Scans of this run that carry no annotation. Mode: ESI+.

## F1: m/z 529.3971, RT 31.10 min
mz = np.array([211.0513, 267.1136, 361.1553, 417.2176, 473.2800])
h = np.array([10, 18, 8, 100, 100])

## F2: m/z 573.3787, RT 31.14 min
mz = np.array([207.0760, 287.3508, 311.3522, 384.2726, 419.3156, 461.3169, 511.6162, 513.4698, 515.4572, 517.3669, 529.5380, 531.4621, 537.6854, 541.4734, 554.7812, 555.4027, 556.4365, 564.6412])
h = np.array([4, 15, 4, 3, 5, 12, 2, 7, 16, 8, 4, 2, 4, 4, 14, 100, 12, 11])

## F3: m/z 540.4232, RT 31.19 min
mz = np.array([102.0907, 123.1165, 185.1532, 283.2624, 300.2886, 340.3198, 366.3354, 540.4232])
h = np.array([3, 19, 5, 12, 3, 100, 5, 18])

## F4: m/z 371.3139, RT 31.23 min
mz = np.array([111.0185, 129.0149, 147.0443, 241.0897, 259.1381, 335.3514, 352.3789, 353.3219])
h = np.array([7, 31, 28, 28, 100, 2, 3, 12])

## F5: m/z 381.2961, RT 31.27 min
mz = np.array([97.1152, 109.1485, 111.1223, 123.1135, 137.0721, 151.1029, 179.2162, 193.1717, 249.2380, 279.2871, 295.3336, 321.3773, 325.2058, 335.4021, 345.3663, 353.3488, 363.2971, 364.1177])
h = np.array([6, 6, 6, 18, 6, 5, 6, 5, 4, 5, 5, 5, 24, 12, 17, 4, 100, 5])

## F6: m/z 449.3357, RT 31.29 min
mz = np.array([123.0835, 137.1633, 333.2604, 337.2175, 347.2826, 349.3668, 365.3510, 375.4093, 389.3755, 391.3525, 393.3123, 403.3855, 407.4706, 413.4781, 421.4999, 430.5110, 431.3983, 432.4190])
h = np.array([10, 3, 3, 3, 3, 3, 3, 4, 9, 13, 8, 5, 3, 11, 5, 5, 100, 7])

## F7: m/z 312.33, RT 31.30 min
mz = np.array([97.1006, 111.1165, 256.2634])
h = np.array([84, 57, 100])

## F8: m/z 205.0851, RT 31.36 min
mz = np.array([107.1034, 121.1611, 149.0248, 159.0962, 187.2161])
h = np.array([3, 4, 100, 6, 8])

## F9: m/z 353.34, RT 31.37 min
mz = np.array([95.0850, 97.1007, 109.1008, 111.1164, 121.1007, 123.1165, 125.0956, 125.1321, 135.1166, 137.1322, 149.1321, 151.1479, 163.1478, 165.1630, 191.1791, 317.3196, 335.3306, 353.3394])
h = np.array([9, 11, 23, 10, 4, 13, 7, 6, 5, 8, 15, 9, 4, 5, 7, 6, 7, 100])

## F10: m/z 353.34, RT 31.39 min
mz = np.array([109.1163, 111.1383, 123.1332, 137.0633, 139.1582, 149.1752, 151.1940, 165.1604, 167.1325, 177.1254, 191.1628, 209.2526, 269.2097, 295.3232, 297.2993, 317.3364, 335.3513, 336.3239])
h = np.array([15, 11, 13, 9, 4, 16, 13, 7, 8, 8, 22, 8, 4, 7, 10, 44, 100, 34])

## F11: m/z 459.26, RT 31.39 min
mz = np.array([291.0773, 347.1392, 403.2018, 459.2637])
h = np.array([2, 26, 100, 19])

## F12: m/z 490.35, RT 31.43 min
mz = np.array([109.0998, 205.1586, 206.1613, 233.1519, 234.1565, 235.1597, 251.1642, 252.1677, 253.1706, 283.2632, 287.1649, 309.2776, 321.1242, 322.1261, 377.1871, 378.1898, 433.2526, 434.2523])
h = np.array([4, 4, 6, 13, 14, 6, 14, 16, 11, 15, 6, 18, 6, 5, 41, 100, 9, 62])

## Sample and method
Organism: Homo sapiens
MS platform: LTQ Orbitrap Velos
Sample: time: 12 h; treatment: icMERS-CoV infection; material: primary human microvascular endothelial cells; extract: MPLEx chloroform phase (lipids); method: lipidomics, positive mode, HSS T3 column, LTQ Orbitrap Velos
Study: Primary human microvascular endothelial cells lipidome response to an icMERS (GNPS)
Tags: omics, lipidomics, MERS-CoV
Repository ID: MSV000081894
